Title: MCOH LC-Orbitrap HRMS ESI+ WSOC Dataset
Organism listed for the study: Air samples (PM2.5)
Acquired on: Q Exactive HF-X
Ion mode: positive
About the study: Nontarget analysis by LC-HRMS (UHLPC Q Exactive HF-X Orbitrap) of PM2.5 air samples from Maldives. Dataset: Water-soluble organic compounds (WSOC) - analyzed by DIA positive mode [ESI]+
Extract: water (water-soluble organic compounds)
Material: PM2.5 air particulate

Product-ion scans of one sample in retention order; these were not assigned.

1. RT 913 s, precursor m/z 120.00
118.0863 | 24%; 105.0711 | 29%; 100.0791 | 24%; 98.9875 | 69%; 95.0534 | 23%; 93.0741 | 19%; 91.0594 | 100%; 81.0772 | 31%; 79.0590 | 45%; 69.0700 | 18%; 67.0544 | 45%; 65.0387 | 43%; 60.0446 | 35%; 59.0732 | 32%; 59.0494 | 40%; 58.0654 | 39%; 55.0545 | 46%; 53.0389 | 23%

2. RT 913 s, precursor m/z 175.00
128.0620 | 41%; 119.0855 | 63%; 119.0492 | 46%; 115.0543 | 65%; 107.0868 | 60%; 105.0711 | 73%; 95.0898 | 79%; 95.0535 | 57%; 93.0741 | 59%; 91.0594 | 100%; 83.0930 | 52%; 81.0772 | 79%; 79.0590 | 56%; 69.0700 | 45%; 67.0544 | 57%; 65.0387 | 89%; 57.0702 | 52%; 55.0545 | 61%

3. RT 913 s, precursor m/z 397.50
393.0858 | 4%; 121.1012 | 4%; 119.0856 | 4%; 119.0492 | 5%; 109.1012 | 4%; 107.0868 | 4%; 105.0711 | 13%; 98.9875 | 15%; 95.0898 | 7%; 95.0535 | 4%; 93.0741 | 6%; 91.0594 | 15%; 81.0772 | 8%; 79.0590 | 10%; 69.0700 | 6%; 67.0543 | 9%; 59.0606 | 100%; 55.0545 | 8%

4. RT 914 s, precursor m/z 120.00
118.0862 | 24%; 105.0711 | 29%; 100.0791 | 28%; 98.9875 | 69%; 95.0534 | 26%; 91.0594 | 100%; 81.0772 | 31%; 79.0590 | 46%; 69.0699 | 20%; 67.0543 | 51%; 65.0387 | 49%; 60.0446 | 36%; 59.0732 | 29%; 59.0494 | 39%; 58.0654 | 44%; 55.0545 | 50%; 53.0389 | 21%; 50.0155 | 22%

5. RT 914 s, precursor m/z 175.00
138.9927 | 63%; 119.0856 | 64%; 119.0492 | 42%; 115.0542 | 59%; 107.0867 | 57%; 105.0711 | 74%; 95.0898 | 80%; 95.0534 | 54%; 93.0741 | 60%; 91.0594 | 100%; 83.0930 | 52%; 81.0772 | 77%; 79.0590 | 52%; 69.0700 | 45%; 67.0543 | 55%; 65.0387 | 77%; 57.0701 | 52%; 55.0545 | 63%

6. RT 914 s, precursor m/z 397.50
393.0859 | 20%; 337.0234 | 5%; 119.0492 | 5%; 109.1012 | 5%; 105.0711 | 13%; 98.9875 | 15%; 95.0898 | 7%; 95.0535 | 5%; 93.0741 | 6%; 91.0594 | 15%; 83.0567 | 9%; 81.0773 | 8%; 79.0590 | 11%; 69.0700 | 6%; 67.0543 | 9%; 59.0606 | 100%; 57.0702 | 6%; 55.0545 | 10%

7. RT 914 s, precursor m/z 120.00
118.0863 | 26%; 105.0711 | 30%; 100.0791 | 27%; 98.9876 | 67%; 95.0535 | 27%; 93.0741 | 18%; 91.0594 | 100%; 81.0773 | 37%; 79.0590 | 49%; 67.0544 | 53%; 65.0387 | 42%; 62.9292 | 19%; 60.0446 | 33%; 59.0732 | 31%; 59.0494 | 34%; 58.0654 | 42%; 55.0546 | 51%; 53.0389 | 22%

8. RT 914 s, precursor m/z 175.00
121.1012 | 46%; 119.0856 | 64%; 115.0543 | 59%; 109.1012 | 43%; 107.0868 | 62%; 105.0711 | 72%; 95.0898 | 79%; 95.0535 | 50%; 93.0741 | 59%; 91.0594 | 100%; 83.0930 | 52%; 81.0772 | 75%; 79.0590 | 56%; 69.0700 | 47%; 67.0544 | 58%; 65.0387 | 77%; 57.0702 | 55%; 55.0545 | 61%

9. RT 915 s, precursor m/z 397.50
394.0895 | 8%; 393.0858 | 51%; 337.0233 | 13%; 119.0856 | 5%; 105.0711 | 14%; 98.9875 | 18%; 95.0898 | 6%; 93.0741 | 6%; 91.0594 | 17%; 83.0566 | 20%; 81.0772 | 9%; 79.0590 | 11%; 69.0700 | 6%; 67.0543 | 9%; 65.0387 | 6%; 59.0606 | 100%; 57.0701 | 10%; 55.0545 | 13%

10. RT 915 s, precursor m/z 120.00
118.0862 | 24%; 105.0711 | 35%; 105.0459 | 20%; 100.0790 | 25%; 98.9875 | 66%; 95.0534 | 27%; 91.0594 | 100%; 81.0772 | 36%; 79.0590 | 48%; 69.0699 | 22%; 67.0543 | 52%; 65.0387 | 42%; 60.0446 | 33%; 59.0732 | 30%; 59.0494 | 38%; 58.0654 | 39%; 55.0545 | 46%; 53.0389 | 22%

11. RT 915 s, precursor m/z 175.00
121.1012 | 44%; 119.0855 | 61%; 115.0542 | 54%; 109.1012 | 45%; 107.0867 | 68%; 105.0711 | 76%; 95.0898 | 79%; 95.0534 | 51%; 93.0741 | 61%; 91.0594 | 100%; 83.0930 | 50%; 81.0772 | 70%; 79.0590 | 53%; 69.0699 | 48%; 67.0543 | 56%; 65.0387 | 74%; 57.0701 | 51%; 55.0545 | 65%

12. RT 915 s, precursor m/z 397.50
394.0894 | 14%; 393.0856 | 85%; 337.0232 | 23%; 115.0542 | 5%; 105.0711 | 14%; 98.9875 | 20%; 95.0898 | 6%; 93.0741 | 5%; 91.0594 | 20%; 83.0566 | 33%; 81.0772 | 9%; 79.0590 | 11%; 69.0699 | 6%; 67.0543 | 9%; 65.0387 | 9%; 59.0606 | 100%; 57.0701 | 17%; 55.0545 | 18%
